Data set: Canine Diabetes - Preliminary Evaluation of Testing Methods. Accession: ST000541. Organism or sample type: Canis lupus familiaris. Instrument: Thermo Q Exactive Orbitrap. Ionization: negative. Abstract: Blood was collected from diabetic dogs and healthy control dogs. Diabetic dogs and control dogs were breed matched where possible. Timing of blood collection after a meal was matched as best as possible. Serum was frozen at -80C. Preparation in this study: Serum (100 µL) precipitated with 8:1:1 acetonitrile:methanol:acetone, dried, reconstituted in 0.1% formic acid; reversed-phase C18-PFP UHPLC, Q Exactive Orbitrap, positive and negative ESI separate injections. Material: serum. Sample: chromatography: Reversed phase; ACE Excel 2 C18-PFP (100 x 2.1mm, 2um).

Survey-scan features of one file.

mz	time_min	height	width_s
328.9648	9.38	7.1e4	5
200.0926	9.38	7.1e4	4
229.0174	9.39	1.2e5	4
283.9851	9.39	7.2e4	5
119.0498	9.39	3.1e5	5
266.9943	9.39	2.5e5	5
389.0910	9.39	3.2e5	3
93.0075	9.39	1.0e5	8
198.1137	9.39	8.1e4	2
256.9657	9.40	6.9e4	4
196.0073	9.41	1.0e5	5
176.9603	9.41	7.3e4	140
334.9817	9.41	7.3e4	5
510.2528	9.43	1.7e5	2
173.0819	9.44	1.2e5	2
409.2230	9.45	7.3e4	2
244.9821	9.45	6.8e4	4
214.1448	9.45	5.4e5	2
274.9802	9.45	7.2e4	4
228.9939	9.47	3.5e5	3
292.1224	9.47	1.2e5	3
343.2124	9.48	2.7e5	5
227.0925	9.50	2.0e5	3
411.2387	9.51	3.9e5	2
401.2098	9.51	1.4e5	2
230.0855	9.51	1.0e5	2
385.1617	9.51	4.1e5	2
676.3371	9.53	1.0e5	2
403.1608	9.54	9.5e4	2
201.0226	9.54	5.9e5	5
245.0123	9.55	1.7e5	5
245.1393	9.55	9.6e4	2
530.2791	9.56	9.5e4	3
329.0700	9.57	2.6e5	4
221.0278	9.57	7.0e4	5
243.1236	9.58	1.3e5	2
221.0794	9.58	8.7e4	3
92.9276	9.58	7.1e4	16
157.0870	9.58	5.2e5	3
512.2684	9.59	1.5e5	3
514.2846	9.59	1.4e5	3
250.9017	9.59	8.5e4	5
409.2230	9.62	1.3e5	2
399.1942	9.62	8.9e4	2
93.0075	9.63	9.6e4	11
326.1257	9.63	9.3e4	2
194.0457	9.63	4.8e5	2
227.0020	9.63	1.3e5	5
343.2123	9.64	1.3e5	3
249.0320	9.65	1.0e5	7
180.8996	9.66	1.1e5	113
167.1294	9.69	1.4e5	2
227.0902	9.69	8.2e4	3
237.1131	9.70	1.5e5	3
189.1132	9.70	1.1e5	15
422.1391	9.71	1.2e5	2
205.0539	9.72	9.5e4	4
102.9566	9.74	5.2e5	66
92.9276	9.74	7.2e4	17
252.0699	9.74	7.2e4	2
171.1027	9.75	1.8e5	10
93.0075	9.75	9.3e4	2
129.9758	9.77	1.4e5	32
234.9836	9.78	9.8e4	5
93.0075	9.78	9.5e4	6
146.9661	9.78	8.4e4	30
246.9738	9.80	1.9e5	4
272.0961	9.81	1.0e5	3
88.9877	9.82	3.0e5	1
411.2387	9.83	1.4e5	2
106.0409	9.84	5.4e5	1
343.0855	9.84	3.7e5	4
88.9877	9.84	3.1e5	1
92.0250	9.84	2.4e5	38
136.0517	9.84	7.7e4	1
122.0362	9.84	7.4e4	1
107.0361	9.84	6.8e4	1
223.0951	9.85	2.0e5	2
325.1290	9.85	1.0e5	2
248.9603	9.85	1.8e5	67
274.1118	9.85	1.7e5	3
258.9156	9.86	7.9e4	88
397.1786	9.88	6.0e5	2
475.1947	9.88	2.2e5	2
424.1978	9.88	1.2e5	2
106.0409	9.89	4.2e5	2
122.0362	9.89	7.0e4	2
229.0174	9.90	2.4e5	6
215.0388	9.90	1.5e5	6
229.0622	9.90	7.3e4	2
151.0401	9.90	6.9e4	2
183.0661	9.91	2.6e5	2
140.9862	9.92	1.4e5	89
207.0696	9.92	1.4e5	5
313.1191	9.92	7.9e4	2
213.1132	9.93	2.3e5	2
100.9607	9.93	6.8e4	70
88.9877	9.94	3.9e5	1
512.2684	9.94	1.8e5	3
109.0407	9.94	1.6e5	2
343.2124	9.94	1.6e5	2
88.0036	9.94	1.0e5	4
136.0517	9.94	8.8e4	2
110.0359	9.94	7.6e4	2
163.0625	9.94	7.1e4	2
192.9284	9.94	8.5e4	45
298.8880	9.95	1.0e5	6
146.9234	9.95	9.5e4	42
209.0368	9.96	2.9e5	2
199.0079	9.96	1.2e5	3
226.0269	9.96	1.8e5	2
305.0880	9.96	1.4e5	2
277.0242	9.96	1.4e5	2
134.0611	9.96	1.3e5	3
241.1081	9.96	1.2e5	3
178.0509	9.97	4.2e5	2
347.1246	9.97	3.5e5	3
140.0432	9.97	4.4e5	3
290.9943	9.97	1.5e5	3
301.0621	9.97	1.1e5	1
239.0907	9.98	1.4e5	2
205.0119	9.98	8.4e4	2
644.2424	9.98	7.8e4	2
582.2712	9.98	3.6e5	2
88.9876	9.98	2.9e5	1
93.0340	9.98	1.0e5	2
225.0026	9.99	4.5e5	5
214.1445	9.99	1.8e5	2
255.1602	9.99	1.0e5	2
225.0221	9.99	2.0e5	6
145.0519	9.99	1.3e5	1
131.0359	9.99	1.2e5	1
130.0410	9.99	1.0e5	1
651.2146	9.99	9.8e4	3
405.9916	9.99	4.5e5	2
164.8362	9.99	3.1e5	3
426.0489	9.99	1.5e5	3
817.3925	10.00	3.4e5	2
407.9880	10.00	2.9e5	2
376.1069	10.00	1.5e5	3
449.1816	10.00	3.3e5	2
143.0493	10.00	2.2e5	5
225.0122	10.00	9.7e4	5
245.0560	10.00	7.0e4	2
107.0495	10.00	5.1e5	2
326.1246	10.00	4.8e5	2
378.0950	10.00	3.5e5	2
880.3183	10.00	2.6e5	2
526.1158	10.00	2.5e5	2
93.0074	10.00	1.2e5	71
406.9946	10.00	9.3e4	2
206.3545	10.00	8.9e4	2
400.0777	10.00	7.8e4	3
645.1970	10.01	3.1e5	2
886.3361	10.01	2.6e5	2
651.1400	10.01	1.1e5	2
222.1131	10.01	3.1e5	2
88.9876	10.01	1.7e5	1
193.0902	10.01	1.3e5	4
364.1631	10.01	8.4e4	3
158.8466	10.01	7.7e4	3
599.2022	10.01	7.5e4	2
361.1516	10.01	7.5e4	2
350.1116	10.01	1.1e5	3
228.1602	10.02	4.3e5	2
109.0406	10.02	2.2e5	1
365.0960	10.02	1.7e5	3
478.0642	10.02	1.4e5	4
107.0361	10.02	1.2e5	1
367.2129	10.02	1.2e5	2
400.0490	10.02	8.0e4	3
110.0359	10.02	7.0e4	1
338.0777	10.02	5.7e5	3
416.0938	10.02	4.1e5	4
173.1182	10.03	4.7e5	3
80.9744	10.03	1.7e5	120
241.0174	10.03	8.5e4	4
239.0018	10.03	9.7e4	4
220.9677	10.03	7.6e4	5
269.1395	10.04	8.9e4	3
211.0975	10.04	8.0e4	3
232.1011	10.05	1.7e5	2
260.1137	10.05	6.9e4	2
347.2437	10.06	3.1e5	2
175.9594	10.06	1.7e5	84
232.9146	10.06	8.9e4	50
152.9785	10.06	6.8e4	45
405.1916	10.07	1.9e5	2
395.1629	10.07	1.4e5	2
449.1816	10.07	9.0e4	2
178.0509	10.08	2.2e5	2
249.0225	10.08	8.5e4	2
415.1975	10.08	9.8e4	2
229.0174	10.08	7.2e4	6
357.1012	10.09	8.2e4	5
164.9272	10.09	5.2e5	51
304.9139	10.09	1.2e5	50
158.9785	10.10	1.9e5	84
261.9847	10.11	1.7e5	5
310.9308	10.11	1.2e5	51
213.0227	10.13	6.2e5	5
164.9569	10.13	9.3e4	84
485.1776	10.13	7.1e4	2
178.9489	10.14	1.0e5	84
309.1013	10.14	2.3e5	5
166.9243	10.14	1.7e5	52
180.9730	10.15	3.7e5	83
143.0353	10.15	7.6e4	4
276.1272	10.17	1.6e5	4
88.0036	10.19	1.2e5	13
146.9611	10.19	1.8e5	84
251.1286	10.21	8.9e4	2
229.0537	10.23	7.8e4	5
347.2437	10.24	2.2e5	2
159.1026	10.24	2.7e5	4
275.0231	10.25	1.2e5	5
213.1132	10.27	9.7e4	2
187.0975	10.27	9.4e4	5
138.0197	10.28	2.9e5	4
319.1298	10.29	1.6e5	2
271.1550	10.32	1.5e5	2
225.1132	10.33	3.3e5	2
215.0389	10.33	9.0e4	5
405.2047	10.33	4.3e5	2
186.0560	10.33	3.6e5	2
169.0865	10.33	2.8e5	2
325.2020	10.33	1.7e5	2
739.4638	10.33	1.6e5	2
195.1024	10.33	1.2e5	2
505.2033	10.33	1.2e5	2
209.0852	10.34	2.2e5	5
427.1864	10.34	1.4e5	2
499.1860	10.34	1.3e5	2
449.2757	10.38	1.3e5	2
375.1672	10.38	1.2e5	2
88.9877	10.40	5.0e5	31
109.0406	10.41	3.5e5	79
136.0516	10.41	1.9e5	51
104.9537	10.41	1.9e5	51
148.0516	10.41	1.1e5	30
211.0975	10.41	1.0e5	3
152.0466	10.41	8.6e4	30
132.0568	10.41	8.2e4	74
108.0202	10.41	8.2e4	50
113.0355	10.41	8.0e4	50
229.0538	10.44	1.1e5	5
237.1108	10.44	7.4e4	2
248.1290	10.44	1.3e5	2
242.9433	10.46	5.4e5	51
140.0466	10.46	8.1e4	49
439.2468	10.47	2.0e5	2
295.1913	10.47	1.2e5	2
287.1503	10.47	8.8e4	2
205.0868	10.48	8.7e4	2
253.1080	10.49	2.3e5	2
151.0400	10.49	1.3e5	3
107.0249	10.49	1.1e5	33
107.0442	10.49	9.5e4	69
111.0200	10.49	8.4e4	52
301.0720	10.51	9.4e4	2
353.2332	10.52	3.0e5	2
329.2332	10.52	1.5e5	3
122.0361	10.53	2.2e5	28
110.0359	10.53	1.6e5	52
134.0361	10.53	1.2e5	62
125.0356	10.53	9.4e4	53
170.9442	10.53	8.3e4	51
121.0520	10.53	7.8e4	58
95.0248	10.53	7.3e4	51
287.1399	10.53	1.2e5	2
181.0870	10.54	4.9e5	3
254.9790	10.54	2.3e5	5
310.1635	10.54	2.1e5	2
491.2286	10.54	1.2e5	2
278.1528	10.54	7.6e4	2
245.0487	10.55	2.0e5	5
173.1182	10.55	1.3e5	2
88.0036	10.57	1.2e5	30
439.2467	10.59	2.2e5	2
234.9836	10.61	7.5e4	6
227.1288	10.62	1.6e5	5
391.2125	10.63	1.2e5	2
169.0870	10.64	1.3e5	3
187.0975	10.64	1.4e5	3
143.1077	10.65	8.1e4	3
498.2895	10.66	2.0e5	4
275.0900	10.66	1.2e5	2
257.1123	10.67	3.0e5	2
218.0458	10.67	1.1e5	2
183.0926	10.67	2.0e5	2
403.1122	10.67	9.4e4	2
322.0808	10.68	2.3e5	2
227.0825	10.68	1.8e5	2
129.9758	10.69	1.6e5	51
119.9470	10.69	1.4e5	50
197.9631	10.69	1.0e5	50
146.9660	10.70	1.1e5	48
293.1394	10.70	3.1e5	2
115.0400	10.70	1.1e5	2
271.0835	10.72	7.8e4	2
227.1288	10.73	1.9e5	2
369.1555	10.74	6.9e4	2
225.1496	10.75	1.4e5	3
405.2047	10.76	1.3e5	2
437.2155	10.76	2.6e5	2
351.2176	10.80	1.2e5	2
556.3255	10.81	1.5e5	2
249.0226	10.81	9.2e4	5
102.9566	10.82	5.1e5	51
98.0245	10.82	8.6e4	74
88.0036	10.83	1.1e5	18
92.9276	10.83	7.2e4	51
169.0870	10.84	7.8e4	3
92.0066	10.85	2.3e5	10
265.0174	10.86	1.6e5	5
118.0410	10.87	7.1e4	46
434.1014	10.87	6.9e4	3
366.1142	10.87	5.8e5	3
428.0847	10.87	1.4e5	3
120.0567	10.87	1.3e5	114
551.2557	10.87	1.3e5	2
333.1452	10.87	1.1e5	2
276.1449	10.88	3.5e5	2
229.1444	10.88	2.8e5	2
266.1163	10.88	1.9e5	2
84.0811	10.88	1.5e5	2
303.1347	10.88	1.2e5	2
314.1837	10.88	8.2e4	3
360.0976	10.88	5.9e5	3
461.2868	10.88	5.0e5	2
157.0639	10.88	1.7e5	2
545.2392	10.88	9.4e4	2
328.1156	10.88	9.1e4	2
356.0860	10.88	7.8e4	3
356.0127	10.88	7.6e4	2
315.1173	10.88	3.7e5	3
326.1275	10.88	1.7e5	3
376.0694	10.88	1.3e5	3
124.0516	10.88	1.2e5	75
367.1174	10.88	8.3e4	3
347.1710	10.88	7.0e4	2
133.0520	10.89	6.8e4	35
92.0066	10.89	2.4e5	3
170.9855	10.90	1.1e5	4
369.1552	10.90	7.5e4	3
187.1339	10.91	1.5e5	3
309.1706	10.93	8.4e4	2
267.1236	10.93	2.1e5	2
129.9758	10.95	1.9e5	31
624.3130	10.95	8.9e4	2
397.2204	10.95	4.2e5	2
92.0066	10.95	2.3e5	29
365.2097	10.95	1.8e5	2
248.9603	10.95	1.8e5	83
546.2968	10.95	7.4e4	2
459.1915	10.95	7.0e4	2
170.9442	10.96	8.4e4	31
197.9631	10.97	9.9e4	31
119.9470	10.97	1.4e5	31
229.1443	10.99	3.4e5	2
395.1822	11.00	8.8e4	2
232.9145	11.03	7.5e4	31
92.9276	11.03	7.0e4	32
353.2331	11.05	7.0e4	2
449.2756	11.06	3.5e5	4
439.2468	11.06	1.4e5	4
365.2097	11.07	2.2e5	2
88.0036	11.07	8.4e4	22
397.2204	11.07	4.2e5	2
180.0795	11.11	9.9e4	3
179.0712	11.11	1.4e5	3
241.1444	11.13	7.5e4	2
307.1298	11.14	4.6e5	2
190.0509	11.14	1.9e5	2
375.1172	11.14	7.0e4	2
453.2858	11.15	7.0e4	2
239.0596	11.16	2.0e5	3
288.1451	11.18	4.1e5	2
214.0721	11.18	2.0e5	2
304.1586	11.21	6.9e4	4
237.0743	11.21	1.3e5	2
211.1339	11.21	7.6e4	3
125.0972	11.22	9.0e4	2
185.1182	11.22	7.6e4	8
227.1288	11.28	3.2e5	2
288.1451	11.30	3.2e5	2
199.0975	11.30	7.0e4	4
88.9877	11.30	2.7e5	8
214.0721	11.30	2.4e5	2
171.0664	11.30	1.5e5	2
290.1972	11.31	1.5e5	14
582.3409	11.31	7.4e4	2
114.9897	11.31	6.8e4	85
253.1444	11.31	8.6e4	2
187.1338	11.31	3.1e5	2
92.0250	11.32	3.0e5	135
93.0074	11.33	1.1e5	58
98.0245	11.33	7.5e4	11
188.9515	11.34	9.9e4	4
221.0818	11.35	9.6e4	2
